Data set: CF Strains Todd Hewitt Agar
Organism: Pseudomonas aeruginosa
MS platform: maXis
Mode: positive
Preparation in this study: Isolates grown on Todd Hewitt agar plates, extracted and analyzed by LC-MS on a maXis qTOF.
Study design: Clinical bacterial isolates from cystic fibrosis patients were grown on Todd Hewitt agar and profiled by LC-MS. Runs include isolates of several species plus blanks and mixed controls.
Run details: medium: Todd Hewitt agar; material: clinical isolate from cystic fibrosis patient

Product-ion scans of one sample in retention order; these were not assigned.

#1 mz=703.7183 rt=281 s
strong (>30%): 200.1393 228.1340 245.1132 368.2036 425.2067 467.2689
medium (5-30%): 169.1303 183.1131 197.1238 201.1296 244.1250 246.1139 425.7060 426.2090 467.7758 473.2750 475.2470 517.3102 555.3741 583.3185 584.3035 639.3425

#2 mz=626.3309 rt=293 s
strong (>30%): 183.1492 211.1424 229.1531 273.1332 301.1293 326.2092 398.1797
medium (5-30%): 128.1045 136.0726 137.1088 178.0616 200.1442 212.1475 217.0693 266.0807 274.1412 301.1982 305.1226 325.2652 327.2110 431.7314 501.2657

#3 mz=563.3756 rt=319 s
strong (>30%): 117.0928 563.3770
medium (5-30%): 150.0128 175.0356 191.0945 197.1210 199.1469 205.1187 211.0372 226.9558 266.1032 275.0100 327.9488 329.1920 352.0944 353.2666 355.1822 368.0498 377.0049 390.2388 406.2492 442.8804

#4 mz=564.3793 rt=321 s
strong (>30%): 113.0076 115.0390 162.0717 188.0728 202.1091 229.1503 231.0712 244.9816 253.1557 269.0103 307.0039 338.1867 347.9550 362.8246 390.0700 396.1912 399.3193 432.1238 434.8099 472.8135 530.7411 564.3765

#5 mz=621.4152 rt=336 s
strong (>30%): 621.4150
medium (5-30%): 89.0149 122.0289 137.0761 149.0099 174.0873 181.0967 217.1218 221.0587 236.9400 244.1296 271.1074 277.1370 278.0047 314.1364 353.1618 362.1998 369.2022 456.8996 458.8223 531.7946 567.0922

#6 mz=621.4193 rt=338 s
strong (>30%): 621.4205
medium (5-30%): 104.0506 129.1055 131.0052 135.0058 202.1093 227.1028 231.2527 244.9507 281.1729 349.6594 352.7179 412.0963 418.1556 418.9934 436.0879 461.0612 498.2972 520.3466 539.3541 585.6337 588.2971

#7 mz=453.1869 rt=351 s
strong (>30%): 453.1880
medium (5-30%): 84.0741 105.0711 107.0824 123.0832 123.1163 129.0603 133.0646 139.1204 143.0969 149.0139 163.0628 167.0519 213.0551 273.0687 297.1297 303.8462 342.1724 347.9552 356.9982 358.2049 372.0999

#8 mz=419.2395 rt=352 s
strong (>30%): 419.2405
medium (5-30%): 90.9781 105.0689 121.0996 130.0693 139.0147 183.1464 185.0723 187.0300 197.0429 202.1037 206.1021 230.0479 237.0503 246.9894 247.0487 252.0733 259.0904 288.2028 320.9943 387.1777 416.7417

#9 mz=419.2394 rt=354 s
strong (>30%): 133.0648 145.0520 419.2396
medium (5-30%): 67.0752 74.9936 92.9052 98.9776 116.0048 140.0653 149.0429 167.0237 201.1466 203.1420 236.1116 246.0469 255.0236 274.9705 276.1717 281.1027 284.9756 337.1310 371.1761

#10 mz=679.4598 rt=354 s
strong (>30%): 679.4601
medium (5-30%): 130.9995 132.1087 155.0977 175.1566 177.0957 194.9945 280.1137 301.8775 305.1259 331.1715 340.1087 343.1511 353.0799 394.0574 397.9103 418.2773 474.0853 483.0044 502.5794 531.0755 574.2682

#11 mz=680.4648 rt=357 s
strong (>30%): 335.7159 450.2272 453.1720 680.4655
medium (5-30%): 106.1004 121.0820 130.0647 131.0004 135.0286 307.9832 308.7477 359.2246 383.2173 399.2077 413.2627 423.0880 437.2253 524.8628 550.9380 560.6627 574.9681 677.5211

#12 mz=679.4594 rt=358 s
strong (>30%): 679.4562
medium (5-30%): 116.0690 129.1031 131.0079 133.9706 235.0651 260.9915 279.1762 304.6920 404.8801 418.9158 424.1441 430.2374 445.0880 453.1895 494.2271 524.2760 535.6344 538.4814 586.0471 592.9588 660.3853

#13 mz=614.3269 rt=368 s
strong (>30%): 152.0724 311.2580 437.1886
medium (5-30%): 122.0641 131.0028 135.0795 170.0793 211.1441 237.2186 241.0798 312.2591 313.2618 323.0460 361.0054 391.2329 438.1962 463.1632 499.1224 512.2830 542.2798 552.1663 553.3160

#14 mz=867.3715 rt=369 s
strong (>30%): 453.1667
medium (5-30%): 454.1701 455.1678
weak (<5%): 93.8561 169.0156 273.0259 437.1908 448.2476 453.0162 453.2418 455.2252 456.1636

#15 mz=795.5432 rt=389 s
strong (>30%): 795.5441
medium (5-30%): 117.0887 123.1184 129.0737 150.9980 169.0155 175.1381 176.1393 178.0413 200.9097 222.0797 230.1534 293.7946 341.2423 368.9159 426.7312 426.9571 450.8224 469.9044 503.0026 635.8057 638.1387

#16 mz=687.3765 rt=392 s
strong (>30%): 409.1881
medium (5-30%): 317.1413 335.1518 336.1518 353.1580 410.1914 595.3282
weak (<5%): 248.8204 253.7964 318.1519 323.1581 337.1588 347.9177 353.2145 354.1801 355.1750 371.1487 411.1918 413.2601 596.3357 597.3231 685.4335

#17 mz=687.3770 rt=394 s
strong (>30%): 409.1899
medium (5-30%): 317.1381 335.1512 336.1559 353.1641 354.1643 410.1934 596.3354 685.4307
weak (<5%): 101.0290 198.2445 234.0389 289.0571 313.7594 318.1729 336.2261 353.2215 359.1757 411.1891 413.2677 494.2090 595.3310

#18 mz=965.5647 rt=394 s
strong (>30%): 409.1880 410.1887
medium (5-30%): 411.1924 595.3275 685.4267 687.3792
weak (<5%): 167.0261 325.1788 359.6505 370.7087 373.1393 381.9731 412.2410 412.7708 459.0735 566.2782 597.3229 614.0349 622.1898 686.3224 686.4404 890.4548

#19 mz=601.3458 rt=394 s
strong (>30%): 323.1566
medium (5-30%): 136.9271 180.1002 212.1880 225.8489 228.9814 245.1494 246.9865 320.0692 323.9254 324.1637 324.2188 339.3097 349.2017 373.2737 393.2011 415.1047 491.1908 494.2090
weak (<5%): 147.9091 222.0529 255.1250

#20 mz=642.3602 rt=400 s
strong (>30%): 331.1873 332.1893 339.2888
medium (5-30%): 140.0722 152.0735 153.0767 170.0820 188.0903 280.1636 330.1485 340.2912 341.2990 462.2988 480.3094 481.3113 522.3280 558.3126 588.3090 616.2887
weak (<5%): 86.0596 166.0258 240.0655

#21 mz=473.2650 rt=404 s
strong (>30%): 415.2157 433.2319 434.2354
medium (5-30%): 119.0499 120.9641 145.9935 187.0791 191.0150 193.0010 195.0022 202.0979 234.1791 273.1310 314.2706 319.1385 353.2702 379.0575 415.0839 433.3016 449.1951 460.2632 473.2583

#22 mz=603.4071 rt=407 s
strong (>30%): 603.4066
medium (5-30%): 105.0300 134.9615 213.9491 226.2581 227.1244 233.9200 243.0557 271.0939 290.1697 317.1768 319.9408 329.2165 376.2171 384.1553 384.6776 407.0782 407.2346 435.0162 490.9743 509.2719 575.0962

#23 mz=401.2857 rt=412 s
strong (>30%): 401.2829
medium (5-30%): 118.0823 125.0916 136.9296 149.0113 150.0298 188.8368 190.9544 191.0808 202.1039 213.1071 228.1312 246.9800 278.9005 283.2632 292.0255 298.2959 301.2870 304.9904 329.2099 365.2899 397.0502

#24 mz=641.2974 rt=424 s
strong (>30%): 339.2870 340.2917 475.2102 549.2483
medium (5-30%): 115.0410 124.1106 157.1241 195.1357 207.0876 284.0429 302.9140 339.0787 339.2251 340.2217 419.1897 419.2447 430.2325 476.2195 550.2379 551.2290 555.2626 556.2719

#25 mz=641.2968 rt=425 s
strong (>30%): 339.2883 475.2103 550.2441
medium (5-30%): 97.1035 116.0667 132.0993 151.1517 185.0882 328.2398 340.2914 341.3009 363.0094 419.2568 457.2077 457.2455 475.3924 476.2212 477.9879 517.5057 549.2415 555.2766 638.4089

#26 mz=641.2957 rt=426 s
strong (>30%): 339.2900 475.2125 476.2142 549.2487
medium (5-30%): 149.1350 155.0149 163.1515 210.9678 213.0141 225.1116 242.2819 249.2658 334.0753 340.2899 357.2305 456.0501 458.2087 463.2238 473.4056 475.2906 493.2181 550.2593

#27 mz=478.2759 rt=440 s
strong (>30%): 478.2754
medium (5-30%): 123.1161 143.1085 159.8068 195.0192 206.0420 206.0648 222.1060 223.1116 224.8253 234.1878 236.9582 265.0371 288.0777 301.1798 333.2400 337.2583 344.2231 371.2292 385.1304 421.2254 422.2080

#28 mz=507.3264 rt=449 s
strong (>30%): 507.3283
medium (5-30%): 84.0869 107.0838 111.0447 131.0008 135.0012 135.1145 136.1215 138.9986 147.1103 149.0965 153.1295 226.9981 263.0900 263.9225 311.1599 312.9579 323.2253 353.3009 367.3278 397.9824 433.1830

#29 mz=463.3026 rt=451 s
strong (>30%): 463.3019
medium (5-30%): 101.0249 113.0158 130.9980 159.0587 164.9258 165.0458 169.0488 170.0868 181.0429 183.1272 193.0972 218.0892 245.0713 246.9889 261.8973 283.9724 302.2119 311.2007 341.1793 387.1261 416.4325

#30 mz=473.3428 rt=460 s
strong (>30%): 473.3444
medium (5-30%): 134.9825 161.0356 176.1366 190.0928 252.1680 259.1863 259.8204 261.1873 277.2827 297.1400 302.1324 320.3575 334.3661 339.2878 343.2172 362.1545 363.1596 413.2306 413.2831 433.1408 433.7160

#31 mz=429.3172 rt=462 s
strong (>30%): 429.3178
medium (5-30%): 109.0986 112.0299 145.0510 167.1393 181.0540 202.1062 211.0516 222.0205 254.9790 275.2903 297.1743 302.1758 302.9456 305.0217 308.9505 315.1132 328.0711 344.2160 353.8197 371.2296 404.4321

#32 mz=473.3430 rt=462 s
strong (>30%): 473.3441
medium (5-30%): 93.0757 123.0456 153.1061 155.0085 173.1052 178.9443 185.1318 189.7914 197.1210 199.1441 209.0090 213.0780 226.9498 236.8728 259.2120 276.9088 311.9979 320.3042 355.2196 426.4069 429.2234

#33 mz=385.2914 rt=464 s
strong (>30%): 324.3257 385.2913
medium (5-30%): 224.0809 296.2087 325.3278 327.0802
weak (<5%): 97.0978 109.0981 119.9778 125.0982 131.0074 136.9319 163.1109 177.9618 178.9603 213.9582 233.8900 235.8947 267.9320 323.7395 333.0625 338.1720

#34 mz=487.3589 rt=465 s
strong (>30%): 487.3568
medium (5-30%): 117.9635 118.9024 161.0205 164.9254 169.1034 175.0777 176.0681 177.0880 202.0412 222.8892 226.7521 240.0931 262.0168 283.2665 291.1314 318.1553 375.1869 401.1526 413.2993 419.1883 427.2817

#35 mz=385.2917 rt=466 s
strong (>30%): 324.3242 385.2911
medium (5-30%): 85.0630 110.0684 114.0900 123.1140 124.1241 164.9313 180.0790 199.9838 202.1091 222.9248 250.9510 269.7378 271.9822 324.3799 325.3270 325.3619 327.6536 328.1072 340.2589 383.2838

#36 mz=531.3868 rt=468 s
strong (>30%): 531.3831
medium (5-30%): 147.1077 172.0607 203.0485 206.1450 216.1418 220.1289 234.1516 242.2821 262.1366 264.1450 282.1236 317.8967 325.1971 336.8683 354.2314 367.1847 385.0217 387.2366 424.9552 437.1801 474.2671

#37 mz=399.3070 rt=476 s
strong (>30%): 399.3091
medium (5-30%): 103.1220 123.1163 133.1069 149.0600 156.9825 175.0752 184.1299 203.0543 227.1777 234.8428 246.9772 258.0677 270.9769 314.3412 316.1060 321.7221 324.0726 359.3157 361.2287 384.3268 397.2316

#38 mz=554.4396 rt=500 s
strong (>30%): 340.3202
medium (5-30%): 47.9245 84.0866 102.0901 103.0992 106.0778 117.0432 123.1155 143.1418 227.1083 227.1592 249.1073 265.0760 270.9763 283.2632 307.1986 327.2180 341.3243 368.3889 551.3732 551.6395 554.4349

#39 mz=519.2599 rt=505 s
strong (>30%): 519.2598
medium (5-30%): 67.9276 177.1695 190.1008 250.1515 251.0455 279.1227 304.1881 307.1102 363.1693 363.2180 363.2672 364.1685 393.8279 405.2405 407.2189 408.1702 410.2251 413.9417 442.2943 503.2518 517.3736

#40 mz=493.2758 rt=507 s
strong (>30%): 167.0687 185.0786 251.0467 307.1096 363.1727 435.2664 493.2757
medium (5-30%): 111.9052 125.0582 139.0741 166.0513 183.0619 186.0825 239.1422 308.1152 323.1457 357.7117 364.1784 379.2030 419.2343 441.2168 450.9152

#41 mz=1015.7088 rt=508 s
strong (>30%): 685.4366 686.4332
medium (5-30%): 107.9676 199.9608 234.9486 243.1300 347.2610 353.1995 353.2661 417.2928 601.8000 625.3016 685.9858 686.5546 687.4428
weak (<5%): 349.7065 357.0382 359.1411 523.9515 697.2152 817.6074 882.0496

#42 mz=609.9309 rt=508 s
strong (>30%): 57.0765 117.1033 132.1034 133.0812 143.0869 157.1029 165.1607 235.0949 244.1726 273.1893 282.2931 293.1401 329.1899 367.1913 368.3543 389.2501 415.2689 423.2386 447.2944 533.5737 556.1427 607.4017

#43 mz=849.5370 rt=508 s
strong (>30%): 519.2590 520.2662
medium (5-30%): 87.0433 136.0513 369.1022 378.2865 380.1912 387.3137 413.2539 433.3218 434.2949 436.3023 465.3535 479.1573 508.3345 517.3154 520.3075 521.2633 571.2979 574.3381 682.5225 685.4391

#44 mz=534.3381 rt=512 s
strong (>30%): 422.2130 534.3396
medium (5-30%): 152.8601 221.0970 222.1159 224.0956 247.0923 307.1133 329.0798 363.1677 366.1515 411.1517 418.9844 419.2585 420.2346 423.2145 423.2761 434.4115 489.2100 497.2657 531.3859 532.4088

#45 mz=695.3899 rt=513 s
strong (>30%): 695.3935
medium (5-30%): 79.0565 97.1095 123.1161 156.0819 194.1069 204.1147 259.1445 277.1005 279.1592 313.2755 364.8604 377.2940 413.2666 492.4206 551.4967 551.6194 619.2179 620.4205 663.4470 689.4326 691.5430

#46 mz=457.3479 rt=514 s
strong (>30%): 457.3490
medium (5-30%): 52.0529 100.0760 108.0544 165.0484 299.1234 320.3854
weak (<5%): 85.0280 99.1356 123.0410 161.0732 191.1271 193.1773 208.9713 209.1408 271.0971 277.2127 289.2088 306.0009 313.2731 397.3743 455.2497

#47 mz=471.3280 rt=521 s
strong (>30%): 471.3276
medium (5-30%): 98.0757 105.0933 124.0686 132.0994 145.0676 151.1029 159.0789 169.1239 172.1960 173.1312 197.0762 223.1182 256.1769 300.3627 301.1383 307.1080 311.2944 346.1325 368.3474 398.1319 455.3412

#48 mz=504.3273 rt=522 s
strong (>30%): 181.1222 504.3267
medium (5-30%): 121.0644 151.0344 162.0470 181.0831 197.0797 208.1336 209.1366 236.1270 254.1539 262.1869 285.7809 287.2277 333.0945 335.2640 343.9940 349.2050 382.3845 392.2092 399.2429 444.3055

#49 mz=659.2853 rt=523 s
strong (>30%): 439.2021 495.2646 551.3234 607.3917 659.2842
medium (5-30%): 107.9698 157.0868 191.1355 217.1422 233.1880 251.0452 313.1961 326.2047 383.1396 441.3125 443.8343 496.2621 527.1925 536.3839 551.3881 614.1036 656.4437

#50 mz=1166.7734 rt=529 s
strong (>30%): 504.3284 505.3323
medium (5-30%): 502.3112
weak (<5%): 225.1263 247.1203 310.2058 348.3698 382.2098 443.3107 468.8013 483.4056 501.3270 503.3135 503.3766 504.2511 505.2846 506.1725 506.3255 508.3604 509.1017 559.7824 628.8864

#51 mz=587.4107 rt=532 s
strong (>30%): 421.2546 530.3397 585.3896 587.4081
medium (5-30%): 113.8587 139.0944 188.1436 216.1347 234.1456 235.1229 236.1360 262.1415 263.1483 280.1495 329.1594 357.1894 365.8068 391.2682 422.2604 528.3286 536.0299 584.3829

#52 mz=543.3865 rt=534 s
strong (>30%): 543.3881
medium (5-30%): 105.0099 145.0989 158.0403 163.1465 176.0919 177.0719 193.1916 237.0657 242.8797 253.0876 258.9337 283.2553 301.1181 323.1605 327.2113 345.0834 348.1850 427.3025 446.7126 540.3422 541.4081

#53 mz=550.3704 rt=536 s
strong (>30%): 276.1548 355.0678 378.2234 550.3722
medium (5-30%): 51.0454 87.0442 121.0975 178.1210 188.1137 189.0719 191.1413 210.1257 223.0627 225.0850 277.1627 337.2004 356.0633 371.0972 413.2551 434.2894 438.2573 519.1226

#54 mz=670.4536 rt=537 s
strong (>30%): 117.0911 233.1742 361.2150 670.4535
medium (5-30%): 175.1316 175.1908 195.1028 206.1336 222.1124 260.1684 273.6951 288.1928 293.1988 306.1616 321.1445 332.1816 362.2190 380.2232 569.3293 621.4420 622.4256 648.2930

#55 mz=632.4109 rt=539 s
strong (>30%): 632.4103
medium (5-30%): 242.2867 251.0904 301.2111 408.1600 460.2617 461.2679 518.2734 520.2909 570.3798 572.3925 573.4000 575.3478 629.4066 630.3959
weak (<5%): 263.0147 270.0150 290.1349 463.2271 476.3245 574.3909 576.5032

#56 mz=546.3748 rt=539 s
strong (>30%): 434.2503 546.3740
medium (5-30%): 86.0982 132.1015 138.0551 153.0886 161.0595 185.0800 220.1844 244.1447 272.0209 276.1581 302.2153 304.1571 308.9603 322.1653 349.2532 378.2271 432.2344 477.3817 490.3150 543.3914

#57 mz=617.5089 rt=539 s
strong (>30%): 617.5118
medium (5-30%): 124.0507 139.1410 155.0304 179.0690 182.0822 220.1283 238.1437 250.1512 253.0743 293.1686 305.1685 306.1887 312.1412 358.2112 365.1562 365.1892 391.2740 446.2493 557.3952 615.5764 615.6803

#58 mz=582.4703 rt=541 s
strong (>30%): 311.2943 368.3511 369.3502
medium (5-30%): 102.0911 123.1158 165.0664 205.1680 271.1797 289.1841 301.2072 307.2030 317.1833 335.1971 363.2624 381.2646 385.2318 395.3681 421.2529 422.2596 473.2669 525.3593 582.4685

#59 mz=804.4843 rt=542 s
strong (>30%): 804.4835
medium (5-30%): 69.9744 87.0935 124.1129 140.0672 144.1038 194.1153 236.1572 321.2082 445.2929 496.2969 603.3805 632.3312 633.3364 685.4219 705.4974 743.4955 744.4761 747.5012 775.5214 802.0009 802.4994

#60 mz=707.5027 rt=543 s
strong (>30%): 707.5075
medium (5-30%): 107.9657 177.1220 184.9046 230.8535 277.1337 294.2957 448.1123 491.5037 495.2648 551.3281 552.3416 563.5048 607.3868 608.3896 644.4238 649.4622 686.4349 704.4208 704.4448 704.4549 705.5015
